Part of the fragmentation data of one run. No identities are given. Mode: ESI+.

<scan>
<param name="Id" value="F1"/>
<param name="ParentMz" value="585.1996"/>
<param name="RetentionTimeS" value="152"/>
<Mz>307.113 301.069 289.101 308.117 249.112 245.113 302.070 267.123 290.109 307.045 226.020 250.114 300.987 303.074 231.098</Mz>
<intensity>100 50 23 13 11 7 7 4 4 4 3 3 3 3 3</intensity>
</scan>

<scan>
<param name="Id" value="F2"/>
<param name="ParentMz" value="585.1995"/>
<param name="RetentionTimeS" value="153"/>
<Mz>307.113 301.070 289.102 308.114 249.109 245.111 302.073 267.123 290.104 205.120 203.108 221.117 226.022 303.070</Mz>
<intensity>100 53 25 14 13 8 7 5 3 2 2 2 2 2</intensity>
</scan>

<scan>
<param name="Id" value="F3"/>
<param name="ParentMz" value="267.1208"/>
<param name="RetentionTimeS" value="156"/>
<Mz>203.105 175.108 143.080 189.090 157.097 221.111 145.097 185.093 204.110 142.070 161.092 147.113 176.113 119.081 213.091 187.108 190.089 133.097</Mz>
<intensity>100 85 69 58 41 41 39 35 18 17 16 13 13 12 12 12 11 11</intensity>
</scan>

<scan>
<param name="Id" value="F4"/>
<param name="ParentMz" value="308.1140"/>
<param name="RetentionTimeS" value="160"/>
<Mz>137.092 165.089 123.076 126.018 109.091 166.090 124.079 135.078 95.082 204.039 262.097 138.095 147.074 107.081 108.004 241.110 288.141 136.034</Mz>
<intensity>100 80 44 35 22 19 11 11 11 11 10 10 9 9 8 8 7 6</intensity>
</scan>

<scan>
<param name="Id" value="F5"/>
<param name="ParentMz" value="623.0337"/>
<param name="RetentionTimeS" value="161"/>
<Mz>540.007 623.031 477.991 558.017 393.970 475.992 415.971 455.986 413.977 541.012 331.953 457.983 289.939 353.953 204.971 351.962 290.921 478.983</Mz>
<intensity>100 89 40 33 20 19 17 16 16 13 11 8 7 6 6 5 5 5</intensity>
</scan>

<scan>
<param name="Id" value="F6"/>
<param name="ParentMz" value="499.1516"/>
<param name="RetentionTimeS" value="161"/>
<Mz>261.072 255.110 262.076 411.159 301.112 253.085 302.092 256.115 147.078 359.195 301.141 175.073 221.069 239.091 217.089 219.062 367.172 203.071</Mz>
<intensity>100 20 16 8 6 5 5 4 3 3 3 3 3 3 3 3 3 3</intensity>
</scan>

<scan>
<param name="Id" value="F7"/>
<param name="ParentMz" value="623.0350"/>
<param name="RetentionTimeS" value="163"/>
<Mz>540.004 623.030 477.988 558.021 393.971 475.994 455.988 541.006 415.976 331.953 413.974 351.963 457.986 289.941 478.990 248.975 477.916 291.941</Mz>
<intensity>100 93 35 34 26 22 20 13 12 11 11 10 7 6 5 5 5 5</intensity>
</scan>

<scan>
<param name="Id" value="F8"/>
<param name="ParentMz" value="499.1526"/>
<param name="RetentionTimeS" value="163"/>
<Mz>261.073 262.066 227.108 255.116 253.086 301.119 302.122 256.118 411.163 269.068 385.190 412.164 241.099 228.108 346.162 359.106 367.155 147.988</Mz>
<intensity>100 17 17 14 13 12 10 8 7 7 6 6 6 6 5 5 4 4</intensity>
</scan>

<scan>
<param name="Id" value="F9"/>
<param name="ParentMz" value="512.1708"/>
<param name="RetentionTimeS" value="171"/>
<Mz>255.111 301.117 256.118 283.110 241.095 302.120 303.124 243.113 227.118 237.060 240.102 301.045 271.099 97.025 272.108 299.099 130.019 263.154</Mz>
<intensity>100 53 23 13 12 10 9 8 7 7 7 6 6 5 5 5 5 5</intensity>
</scan>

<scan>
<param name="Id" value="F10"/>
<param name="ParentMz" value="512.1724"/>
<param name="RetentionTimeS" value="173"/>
<Mz>255.108 301.111 283.115 256.118 256.098 302.094 241.097 273.120 240.086 302.128 271.119 238.095 283.066 289.118 259.071 203.949 227.122 161.061</Mz>
<intensity>100 24 16 14 12 10 9 9 9 8 8 7 6 6 6 5 5 5</intensity>
</scan>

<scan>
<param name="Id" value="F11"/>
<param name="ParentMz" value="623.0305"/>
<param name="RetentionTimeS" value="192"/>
<Mz>623.032 540.006 477.990 558.017 475.993 393.970 455.988 415.971 413.975 541.008 331.954 289.943 351.953 290.930 353.955 311.946 457.984 125.987</Mz>
<intensity>100 97 45 37 28 28 23 19 16 14 14 10 8 7 6 5 5 5</intensity>
</scan>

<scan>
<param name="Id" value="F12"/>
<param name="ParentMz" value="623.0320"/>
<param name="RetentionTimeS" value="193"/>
<Mz>540.006 623.030 477.989 558.017 393.968 475.994 455.983 413.971 415.972 541.007 331.951 351.962 457.987 289.946 478.986 353.955 287.946 457.961</Mz>
<intensity>100 88 41 36 28 26 22 15 15 14 13 9 7 7 7 7 7 6</intensity>
</scan>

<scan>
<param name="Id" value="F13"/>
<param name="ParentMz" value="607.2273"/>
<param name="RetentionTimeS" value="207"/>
<Mz>341.107 323.098 324.101 342.115 279.104 297.120 289.108 325.109 255.109 313.082 301.107 327.089 280.109 289.075 256.114 375.082 341.018 339.076</Mz>
<intensity>100 90 19 13 12 8 6 5 5 4 3 3 3 3 3 3 2 2</intensity>
</scan>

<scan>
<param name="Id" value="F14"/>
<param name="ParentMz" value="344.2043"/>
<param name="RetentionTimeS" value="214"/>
<Mz>137.091 165.088 267.114 344.202 144.100 109.096 309.113 123.074 141.090 119.081 327.074 95.079 138.096 166.092 281.135 239.126 147.073 328.084</Mz>
<intensity>100 88 56 45 41 35 27 23 23 22 21 19 19 18 16 15 14 14</intensity>
</scan>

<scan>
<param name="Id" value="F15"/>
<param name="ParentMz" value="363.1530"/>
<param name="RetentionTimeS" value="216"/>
<Mz>241.094 283.103 255.111 226.071 267.110 254.103 229.096 240.088 242.099 284.107 268.114 296.110 213.096 227.117 301.114 227.079 230.100 239.080</Mz>
<intensity>100 63 40 27 24 24 15 14 14 13 13 12 10 8 8 7 6 5</intensity>
</scan>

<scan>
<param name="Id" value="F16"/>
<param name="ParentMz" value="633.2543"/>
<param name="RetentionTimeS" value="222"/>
<Mz>255.110 301.116 283.105 256.114 302.120 241.095 257.123 284.108 227.112 303.124 242.101 227.085 229.096 240.088</Mz>
<intensity>100 85 30 15 14 10 6 6 4 3 3 2 2 2</intensity>
</scan>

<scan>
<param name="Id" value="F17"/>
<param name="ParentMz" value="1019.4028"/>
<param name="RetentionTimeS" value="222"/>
<Mz>355.124 323.098 356.127 357.138 324.102 301.117</Mz>
<intensity>100 39 19 8 7 4</intensity>
</scan>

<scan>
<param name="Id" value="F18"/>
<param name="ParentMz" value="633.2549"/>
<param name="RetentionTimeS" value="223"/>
<Mz>255.110 301.116 283.103 305.130 302.121 303.135 256.116 241.095 323.099 284.107 257.122 227.119 266.076 268.078 212.094 226.075 229.089 228.078</Mz>
<intensity>100 88 37 22 17 16 16 9 9 8 7 6 4 4 4 3 3 3</intensity>
</scan>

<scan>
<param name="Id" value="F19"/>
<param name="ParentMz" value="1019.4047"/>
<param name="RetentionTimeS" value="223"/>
<Mz>355.124 323.094 357.138 356.129 324.101 279.112 325.107 301.120 301.099 358.152 326.122 358.127 302.117</Mz>
<intensity>100 34 20 17 7 4 4 4 3 3 2 2 2</intensity>
</scan>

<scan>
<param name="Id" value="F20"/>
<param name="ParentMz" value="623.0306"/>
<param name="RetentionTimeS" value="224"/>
<Mz>540.004 623.032 558.017 477.990 475.991 393.969 455.986 413.974 541.007 415.974 331.953 289.945 351.959 290.925 269.939 311.948 457.981 291.936</Mz>
<intensity>100 98 39 39 28 23 22 15 14 14 13 8 8 7 6 6 6 5</intensity>
</scan>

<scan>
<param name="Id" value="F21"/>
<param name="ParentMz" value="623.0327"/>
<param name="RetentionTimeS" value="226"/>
<Mz>623.033 540.005 558.013 477.986 475.993 393.970 455.987 413.974 415.974 331.952 541.009 289.942 351.958 373.963 457.986 291.932 290.923 269.936</Mz>
<intensity>100 97 41 37 27 26 26 18 17 12 11 10 8 8 7 6 5 5</intensity>
</scan>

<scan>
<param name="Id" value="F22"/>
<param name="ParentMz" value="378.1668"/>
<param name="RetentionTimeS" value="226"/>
<Mz>171.053 135.078 143.058 173.053 163.071 378.172 199.048 224.094 153.087 166.083 107.084 153.046 172.058 174.040 136.080 301.084 255.102 256.098</Mz>
<intensity>100 31 30 28 24 22 17 16 15 13 12 11 11 11 10 10 9 9</intensity>
</scan>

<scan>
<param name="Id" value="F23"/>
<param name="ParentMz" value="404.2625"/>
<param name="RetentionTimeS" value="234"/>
<Mz>404.266 201.146 144.096 145.046 147.105 204.116 165.124 137.125 145.097 155.140 281.172 179.141 207.135 162.111 162.085 148.114 130.974 221.110</Mz>
<intensity>100 81 49 43 16 15 13 12 11 8 8 8 8 6 6 6 6 5</intensity>
</scan>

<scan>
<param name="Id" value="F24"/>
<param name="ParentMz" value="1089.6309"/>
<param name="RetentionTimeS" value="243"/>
<Mz>574.339 556.327 502.298 520.308 538.318 462.266 575.341 557.330 238.071 480.275 255.208 521.313 395.292 503.300 271.204 539.323 498.290 463.268</Mz>
<intensity>100 98 69 60 58 43 34 34 34 31 26 26 23 22 22 21 21 15</intensity>
</scan>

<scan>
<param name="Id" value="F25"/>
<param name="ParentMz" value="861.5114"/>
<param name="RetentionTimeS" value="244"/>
<Mz>574.339 556.328 502.298 520.308 538.318 575.343 557.333 238.072 255.208 503.300 521.310 539.323 271.204 576.342 395.292 266.103 558.330 253.193</Mz>
<intensity>100 75 54 51 46 34 27 25 19 18 18 16 13 12 10 9 8 8</intensity>
</scan>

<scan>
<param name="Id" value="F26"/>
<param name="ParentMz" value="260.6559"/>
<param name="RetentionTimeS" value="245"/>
<Mz>126.017 253.193 171.114 197.132 108.007 199.145 145.098 159.113 254.197 183.114 143.080 185.125 225.159 147.111 211.144 173.126 213.161 237.162</Mz>
<intensity>100 68 26 21 21 17 17 16 14 13 12 11 11 10 10 9 9 8</intensity>
</scan>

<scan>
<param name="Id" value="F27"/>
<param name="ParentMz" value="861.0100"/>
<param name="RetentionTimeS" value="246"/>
<Mz>574.340 556.329 502.297 520.308 538.318 575.343 557.332 238.072 255.208 503.300 521.311 539.322 271.203 266.103 576.341 395.293 558.332 253.193</Mz>
<intensity>100 74 50 48 44 32 25 24 19 17 17 15 12 10 10 9 8 8</intensity>
</scan>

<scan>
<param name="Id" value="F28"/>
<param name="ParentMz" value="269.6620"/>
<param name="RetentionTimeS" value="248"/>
<Mz>126.017 253.193 171.113 227.177 254.198 185.128 197.130 252.184 143.082 211.146 183.115 159.113 108.007 225.162 199.145 147.111 157.097 145.097</Mz>
<intensity>100 56 20 16 15 14 14 13 13 12 12 11 11 11 10 10 9 9</intensity>
</scan>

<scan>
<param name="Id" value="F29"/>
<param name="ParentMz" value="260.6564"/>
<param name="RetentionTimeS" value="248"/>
<Mz>126.017 253.191 159.114 157.098 254.198 147.112 211.147 171.111 108.006 185.128 199.148 183.115 237.161 131.078 197.131 225.162 145.098 143.082</Mz>
<intensity>100 75 19 18 17 17 16 16 15 15 14 13 12 12 12 11 11 11</intensity>
</scan>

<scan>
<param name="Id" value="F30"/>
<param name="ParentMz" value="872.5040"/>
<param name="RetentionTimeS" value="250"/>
<Mz>471.306 596.322 574.341 556.331 502.300 520.306 538.318 472.310 597.326 255.209 238.072 575.343 557.332 539.324 271.201 503.298 521.311 578.316</Mz>
<intensity>100 85 73 61 50 44 42 32 31 27 25 25 19 17 16 16 16 13</intensity>
</scan>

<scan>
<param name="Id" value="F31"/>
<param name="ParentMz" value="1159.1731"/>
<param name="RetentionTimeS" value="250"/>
<Mz>574.340 556.329 596.321 575.344 538.319 576.343 557.335 597.324 1044.650 471.308 520.310 1022.665 919.630 502.297 1023.667 238.075 1045.643 920.631</Mz>
<intensity>100 40 37 34 16 14 14 13 12 12 11 10 9 7 7 6 6 6</intensity>
</scan>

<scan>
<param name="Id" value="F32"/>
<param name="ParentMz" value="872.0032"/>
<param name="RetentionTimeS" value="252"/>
<Mz>471.307 596.322 574.340 556.330 502.297 520.308 538.318 472.311 575.347 597.323 238.073 255.207 557.333 503.298 271.201 539.324 521.316 578.315</Mz>
<intensity>100 83 72 67 56 44 40 27 27 25 24 24 22 19 17 15 15 12</intensity>
</scan>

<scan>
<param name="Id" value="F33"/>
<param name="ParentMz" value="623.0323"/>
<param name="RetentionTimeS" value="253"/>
<Mz>540.007 623.032 477.990 558.017 393.969 475.995 455.986 413.974 331.954 541.010 415.972 351.960 289.943 457.985 395.966 353.956 478.984 269.939</Mz>
<intensity>100 85 39 34 26 25 23 18 15 13 13 10 9 7 6 5 5 5</intensity>
</scan>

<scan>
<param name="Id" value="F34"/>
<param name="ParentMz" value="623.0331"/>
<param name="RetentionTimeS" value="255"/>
<Mz>540.005 623.032 477.988 558.016 393.968 475.993 455.988 413.976 415.971 541.009 331.951 351.957 289.941 457.982 329.958 125.988 290.925 478.978</Mz>
<intensity>100 94 39 35 25 25 22 15 14 13 12 11 7 7 6 6 6 5</intensity>
</scan>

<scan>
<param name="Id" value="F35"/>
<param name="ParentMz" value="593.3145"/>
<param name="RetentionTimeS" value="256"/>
<Mz>471.306 395.297 472.311 271.207 255.208 502.295 253.193 520.304 413.302 576.262 396.297 503.302 266.105 238.069 538.321 256.207 377.280 147.999</Mz>
<intensity>100 20 15 14 13 11 11 9 7 6 5 5 5 5 5 4 4 3</intensity>
</scan>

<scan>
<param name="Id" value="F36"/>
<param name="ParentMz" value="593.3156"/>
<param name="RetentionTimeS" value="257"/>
<Mz>471.306 395.292 472.312 255.210 253.194 502.293 520.309 271.206 576.265 413.309 538.318 503.295 396.300 377.283 238.073 453.293 560.300 256.211</Mz>
<intensity>100 18 13 12 11 9 9 9 7 6 5 5 5 4 4 4 4 4</intensity>
</scan>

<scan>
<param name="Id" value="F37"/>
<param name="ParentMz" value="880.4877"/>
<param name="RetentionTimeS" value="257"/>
<Mz>502.298 574.343 520.307 556.329 596.326 471.308 538.323 255.208 238.072 575.342 612.287 503.304 539.318 557.336 618.305 597.325 521.309 395.295</Mz>
<intensity>100 89 86 66 63 63 63 55 41 32 31 30 25 25 24 23 22 22</intensity>
</scan>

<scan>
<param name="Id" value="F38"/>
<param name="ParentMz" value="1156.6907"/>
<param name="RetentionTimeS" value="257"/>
<Mz>574.339 556.330 596.321 575.344 538.323 576.345 557.334 520.307 1044.640 597.326 1022.661 471.307 502.305 1045.656 539.322 919.620 238.074 1023.668</Mz>
<intensity>100 45 43 32 17 14 13 11 11 11 10 9 9 7 7 6 5 5</intensity>
</scan>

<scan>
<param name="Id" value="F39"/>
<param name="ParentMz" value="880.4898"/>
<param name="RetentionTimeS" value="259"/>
<Mz>520.309 538.317 596.331 556.326 502.303 574.347 238.070 522.315 521.309 539.323 504.306 518.290 471.302 503.295 554.317 612.299 536.308 618.303</Mz>
<intensity>100 69 57 44 39 32 30 29 29 26 26 26 22 22 22 20 20 19</intensity>
</scan>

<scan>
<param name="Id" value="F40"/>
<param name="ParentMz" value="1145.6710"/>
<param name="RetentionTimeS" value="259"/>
<Mz>520.309 538.319 574.340 556.328 502.296 521.313 539.322 575.346 557.334 503.302 238.073 536.305 596.324 522.311 518.294 540.321 255.208 572.323</Mz>
<intensity>100 74 70 58 43 29 22 21 19 15 11 11 9 9 8 7 7 6</intensity>
</scan>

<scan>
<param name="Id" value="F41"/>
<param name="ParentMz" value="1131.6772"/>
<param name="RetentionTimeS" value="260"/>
<Mz>538.318 520.308 504.311 540.333 556.331 574.338 522.321 521.311 539.323 505.317 558.343 502.297 541.337 575.343 557.333 523.326 238.072 503.301</Mz>
<intensity>100 92 63 56 53 52 40 32 32 23 22 21 19 17 16 13 10 9</intensity>
</scan>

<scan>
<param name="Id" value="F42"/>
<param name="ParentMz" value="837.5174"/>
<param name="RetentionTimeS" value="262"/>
<Mz>504.312 540.334 522.323 505.316 558.345 541.336 523.326 506.316 559.348 379.298 542.334 316.156 397.308 524.326 238.072 250.109 248.094 255.208</Mz>
<intensity>100 59 43 33 21 20 15 10 8 8 6 5 5 5 4 4 4 3</intensity>
</scan>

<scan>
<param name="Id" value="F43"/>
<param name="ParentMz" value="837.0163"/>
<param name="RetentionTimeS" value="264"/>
<Mz>504.313 502.297 540.334 520.308 522.322 558.345 505.316 248.093 538.320 503.300 521.310 238.072 541.336 523.324 556.329 559.349 506.314 379.298</Mz>
<intensity>100 55 55 53 49 45 30 23 22 19 19 19 19 15 14 14 10 9</intensity>
</scan>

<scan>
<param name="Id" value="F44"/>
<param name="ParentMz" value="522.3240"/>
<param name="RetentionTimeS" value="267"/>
<Mz>255.211 379.300 504.308 126.018 159.114 253.191 145.098 241.195 397.308 147.113 213.160 257.225 201.162 505.319 171.112 380.302 522.324 173.129</Mz>
<intensity>100 81 69 54 53 51 45 40 40 39 33 31 29 29 27 25 24 24</intensity>
</scan>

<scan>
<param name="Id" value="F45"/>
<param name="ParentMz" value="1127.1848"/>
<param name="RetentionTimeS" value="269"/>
<Mz>558.346 559.348 580.326 540.335 522.324 560.347 504.311 238.072 581.330 455.313 574.337 541.334 1012.657 523.326 556.326 505.318 561.345 456.315</Mz>
<intensity>100 33 29 20 13 12 12 12 11 10 9 7 6 5 5 4 4 3</intensity>
</scan>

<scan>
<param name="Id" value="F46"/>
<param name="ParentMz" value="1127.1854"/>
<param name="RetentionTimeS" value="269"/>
<Mz>558.344 580.327 559.347 540.334 522.324 238.072 504.315 455.312 560.343 581.331 574.338 541.334 1012.657 523.328 505.319 556.328 887.639 582.332</Mz>
<intensity>100 36 35 22 15 13 12 12 11 10 8 7 5 5 5 5 4 4</intensity>
</scan>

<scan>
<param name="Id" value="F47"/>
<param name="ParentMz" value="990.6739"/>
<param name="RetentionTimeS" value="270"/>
<Mz>504.313 238.073 522.322 540.335 558.347 397.306 505.313 523.325 255.210 559.349 541.343 379.301 273.219 415.315 250.105 506.306 220.062 398.316</Mz>
<intensity>100 67 55 49 44 29 22 17 15 15 13 13 10 10 10 9 8 8</intensity>
</scan>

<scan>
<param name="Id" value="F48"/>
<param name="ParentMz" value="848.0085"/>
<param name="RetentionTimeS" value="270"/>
<Mz>455.312 558.344 504.312 580.328 238.073 522.326 540.336 559.346 505.313 581.332 456.315 523.325 541.338 397.307 560.346 562.319 582.328 220.062</Mz>
<intensity>100 80 78 69 66 44 43 31 26 26 26 18 16 13 11 9 8 8</intensity>
</scan>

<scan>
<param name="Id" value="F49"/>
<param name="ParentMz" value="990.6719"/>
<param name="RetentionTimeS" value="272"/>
<Mz>504.314 522.321 238.072 505.313 540.339 558.346 523.327 397.308 379.294 541.341 559.339 239.077 506.309 255.210 380.306 273.219 398.296 220.069</Mz>
<intensity>100 55 42 38 30 28 17 16 14 12 9 9 8 8 7 6 6 6</intensity>
</scan>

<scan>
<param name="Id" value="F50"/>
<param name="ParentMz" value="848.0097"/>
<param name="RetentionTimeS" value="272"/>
<Mz>580.326 558.344 504.311 455.312 238.073 522.322 540.332 581.331 559.349 505.317 562.317 456.315 523.324 582.331 541.338 397.306 255.204 506.312</Mz>
<intensity>100 65 63 59 42 38 31 29 23 23 17 16 14 13 13 9 8 8</intensity>
</scan>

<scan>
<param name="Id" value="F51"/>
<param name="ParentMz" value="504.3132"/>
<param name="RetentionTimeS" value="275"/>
<Mz>504.318 379.301 159.111 145.097 126.016 253.191 199.146 241.190 173.132 227.177 213.165 187.142 250.110 201.164 185.131 147.113 281.226 255.204</Mz>
<intensity>100 76 68 65 56 50 45 40 38 37 33 30 29 25 22 21 21 20</intensity>
</scan>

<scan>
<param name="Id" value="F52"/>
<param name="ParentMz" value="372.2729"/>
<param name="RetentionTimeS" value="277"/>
<Mz>144.098 372.273 204.121 145.046 169.153 95.077 145.100 151.142 109.094 170.162 205.120 205.097 146.050 283.096 295.179 162.112 113.053 109.064</Mz>
<intensity>100 74 73 36 28 11 10 7 6 6 5 4 4 3 3 3 3 3</intensity>
</scan>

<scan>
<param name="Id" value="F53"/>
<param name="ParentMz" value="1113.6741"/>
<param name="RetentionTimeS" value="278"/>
<Mz>504.313 558.345 522.324 540.334 505.317 559.348 238.072 523.326 541.338 397.308 506.315 560.346 524.325 683.361 379.298 542.336 255.208 415.320</Mz>
<intensity>100 97 79 54 28 27 24 22 15 10 6 6 5 5 5 4 3 3</intensity>
</scan>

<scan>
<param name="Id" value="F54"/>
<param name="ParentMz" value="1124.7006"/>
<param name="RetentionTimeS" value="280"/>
<Mz>558.345 580.327 522.324 540.335 559.348 504.314 581.331 560.349 238.073 523.327 541.339 505.318 1115.689 582.328 574.343 524.327 562.322 683.357</Mz>
<intensity>100 65 39 32 30 28 21 12 11 11 10 9 7 6 6 6 5 5</intensity>
</scan>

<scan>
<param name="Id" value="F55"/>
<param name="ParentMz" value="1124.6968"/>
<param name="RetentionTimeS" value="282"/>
<Mz>558.344 580.329 522.322 540.336 559.350 504.313 581.329 523.326 541.338 238.073 505.320 560.348 574.339 1115.681 582.330 683.365 542.331 1012.657</Mz>
<intensity>100 72 41 39 36 32 19 15 13 12 11 10 8 7 7 6 6 6</intensity>
</scan>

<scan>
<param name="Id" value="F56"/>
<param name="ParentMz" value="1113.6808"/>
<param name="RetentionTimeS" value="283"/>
<Mz>504.313 522.323 558.345 540.334 505.317 559.348 523.328 238.072 541.337 397.308 506.317 524.326 560.347 683.361 379.297 542.337 255.208 415.319</Mz>
<intensity>100 82 81 49 29 23 23 22 13 8 7 6 5 5 5 4 3 2</intensity>
</scan>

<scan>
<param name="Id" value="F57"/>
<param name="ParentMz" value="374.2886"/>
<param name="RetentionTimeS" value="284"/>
<Mz>374.285 144.097 145.046 171.171 204.121 97.097 145.105 107.082 169.156 372.269 111.108 195.166 109.096 163.140 290.195 253.187 147.079 185.007</Mz>
<intensity>100 45 39 30 26 20 19 8 7 6 6 5 5 5 5 5 5 5</intensity>
</scan>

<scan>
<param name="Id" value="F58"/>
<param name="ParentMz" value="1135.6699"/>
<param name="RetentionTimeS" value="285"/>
<Mz>580.327 558.344 522.323 540.335 581.333 504.312 559.346 523.326 541.338 575.367 505.316 582.330 238.073 560.351 574.342 562.314 455.314 556.329</Mz>
<intensity>100 80 44 40 35 28 25 15 15 13 12 9 9 9 8 7 7 6</intensity>
</scan>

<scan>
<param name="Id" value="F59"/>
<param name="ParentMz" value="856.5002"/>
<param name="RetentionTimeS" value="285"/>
<Mz>504.314 522.321 580.332 505.317 238.075 540.332 523.328 558.349 455.309 596.296 581.332 562.318 506.313 602.314 541.330 379.297 542.258 578.291</Mz>
<intensity>100 58 50 27 27 27 19 18 15 15 14 13 11 9 9 8 8 7</intensity>
</scan>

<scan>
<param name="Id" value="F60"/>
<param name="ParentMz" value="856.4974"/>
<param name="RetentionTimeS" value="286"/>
<Mz>504.313 580.329 522.323 505.316 558.345 238.075 523.329 540.336 596.293 581.327 379.296 506.318 559.352 455.307 602.309 562.298 541.342 397.306</Mz>
<intensity>100 70 67 40 29 29 25 25 18 18 12 12 11 11 11 9 9 9</intensity>
</scan>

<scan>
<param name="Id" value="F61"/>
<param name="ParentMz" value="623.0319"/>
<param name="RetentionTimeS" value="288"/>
<Mz>540.006 623.032 477.989 558.017 393.969 475.991 455.987 413.975 415.975 541.009 331.953 351.958 457.984 291.937 289.941 478.988 353.956 287.945</Mz>
<intensity>100 93 37 33 21 20 19 17 13 12 11 9 7 6 5 5 5 4</intensity>
</scan>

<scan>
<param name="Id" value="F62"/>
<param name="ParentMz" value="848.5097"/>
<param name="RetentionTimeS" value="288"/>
<Mz>580.328 504.314 522.324 581.328 558.347 505.315 540.336 238.073 562.318 523.325 455.311 582.330 559.348 541.341 379.295 563.321 506.315 544.304</Mz>
<intensity>100 73 40 34 30 27 24 23 21 14 10 10 9 8 8 7 7 6</intensity>
</scan>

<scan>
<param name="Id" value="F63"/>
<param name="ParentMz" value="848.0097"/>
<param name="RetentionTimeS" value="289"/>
<Mz>580.326 504.312 522.324 558.345 581.332 540.335 505.317 562.314 238.070 523.324 559.350 582.328 541.341 544.307 455.310 506.314 563.320 524.327</Mz>
<intensity>100 69 50 32 31 27 23 20 18 16 12 9 8 7 7 7 6 6</intensity>
</scan>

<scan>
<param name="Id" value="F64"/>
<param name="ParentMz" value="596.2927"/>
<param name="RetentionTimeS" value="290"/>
<Mz>596.293 578.284 471.312 578.224 560.256 579.259 471.272 561.292 472.301 542.247 255.196 580.283 394.281 393.262 594.508 282.039 578.181 184.068</Mz>
<intensity>100 12 10 5 5 5 5 3 3 3 2 2 2 2 2 2 2 2</intensity>
</scan>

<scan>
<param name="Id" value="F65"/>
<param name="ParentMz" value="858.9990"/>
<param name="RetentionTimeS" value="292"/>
<Mz>580.328 504.311 522.324 581.331 505.319 540.335 238.074 562.318 558.352 602.310 523.325 455.314 506.317 596.301 582.342 544.308 602.270 541.339</Mz>
<intensity>100 72 41 33 33 28 18 16 16 14 14 13 12 12 11 11 8 7</intensity>
</scan>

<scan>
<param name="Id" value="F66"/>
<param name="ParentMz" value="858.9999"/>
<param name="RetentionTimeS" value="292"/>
<Mz>580.327 504.314 522.326 562.318 581.332 505.318 563.316 602.312 558.339 582.331 523.329 540.323 238.070 544.303 596.289 455.308 542.267 506.308</Mz>
<intensity>100 75 44 29 29 25 14 14 13 13 13 12 11 11 10 10 9 7</intensity>
</scan>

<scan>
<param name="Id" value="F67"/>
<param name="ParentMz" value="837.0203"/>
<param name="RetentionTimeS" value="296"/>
<Mz>504.312 373.272 522.323 426.320 355.261 505.319 431.275 540.338 558.347 374.273 523.325 391.280 427.323 356.266 506.320 238.073 541.336 524.329</Mz>
<intensity>100 91 70 60 52 31 28 26 26 21 18 15 15 15 14 14 10 10</intensity>
</scan>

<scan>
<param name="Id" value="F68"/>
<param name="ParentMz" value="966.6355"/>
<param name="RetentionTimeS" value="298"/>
<Mz>504.314 522.325 505.316 540.336 558.347 523.327 238.072 379.299 506.310 397.309 559.346 541.339 520.309 502.298 255.211 524.330 412.212 560.347</Mz>
<intensity>100 54 32 18 18 17 17 10 8 6 6 5 5 4 4 4 3 3</intensity>
</scan>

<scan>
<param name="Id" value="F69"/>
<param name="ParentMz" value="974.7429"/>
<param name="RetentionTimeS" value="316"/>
<Mz>472.338 454.332 508.362 473.342 490.353 455.337 414.334 509.362 379.301 396.325 415.339 450.358 504.319 530.339 506.327 491.359 432.346 474.354</Mz>
<intensity>100 76 53 35 29 27 20 18 16 15 10 9 8 7 7 7 5 4</intensity>
</scan>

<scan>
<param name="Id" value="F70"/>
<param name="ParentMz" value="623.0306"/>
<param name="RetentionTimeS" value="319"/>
<Mz>623.032 540.006 477.991 558.014 475.992 455.990 393.968 413.974 541.013 415.970 331.951 598.310 289.943 351.961 457.986 478.980 287.948 599.308</Mz>
<intensity>100 100 36 30 23 21 20 15 15 13 12 12 9 7 7 6 5 5</intensity>
</scan>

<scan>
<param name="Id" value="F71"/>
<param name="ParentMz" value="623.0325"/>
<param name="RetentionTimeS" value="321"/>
<Mz>623.032 540.006 477.990 558.017 475.993 455.987 393.971 331.951 541.010 413.977 415.972 351.960 457.980 289.942 353.954 478.987 395.970 291.937</Mz>
<intensity>100 100 37 32 22 19 18 12 12 12 11 7 6 6 6 5 5 5</intensity>
</scan>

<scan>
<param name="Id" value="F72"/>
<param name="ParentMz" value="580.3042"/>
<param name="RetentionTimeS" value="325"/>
<Mz>580.297 455.311 147.999 562.285 578.281 526.299 456.315 544.293 563.265 527.278 545.280 457.324 118.074 526.231 545.329 147.116 148.079 150.002</Mz>
<intensity>100 63 23 21 17 15 14 10 4 4 4 3 3 3 3 3 3 2</intensity>
</scan>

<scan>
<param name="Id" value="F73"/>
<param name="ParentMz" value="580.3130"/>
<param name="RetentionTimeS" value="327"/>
<Mz>455.313 148.000 456.316 526.290 562.293 544.288 563.283 544.259 527.301 456.270 544.225 578.286 527.259 349.283 545.296 496.344 401.272 578.250</Mz>
<intensity>100 56 31 28 14 13 10 10 10 8 7 7 7 5 5 5 5 5</intensity>
</scan>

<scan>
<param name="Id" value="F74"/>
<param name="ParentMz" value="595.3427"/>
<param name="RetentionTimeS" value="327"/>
<Mz>165.066 277.119 147.054 471.311 115.081 560.251 471.283 148.038 578.271 278.117 465.273 175.052 136.042 166.071 227.129 202.112 167.060 255.212</Mz>
<intensity>100 42 15 12 8 8 8 8 6 5 5 5 4 4 4 3 3 3</intensity>
</scan>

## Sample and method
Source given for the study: animalia
MS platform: maXis
Preparation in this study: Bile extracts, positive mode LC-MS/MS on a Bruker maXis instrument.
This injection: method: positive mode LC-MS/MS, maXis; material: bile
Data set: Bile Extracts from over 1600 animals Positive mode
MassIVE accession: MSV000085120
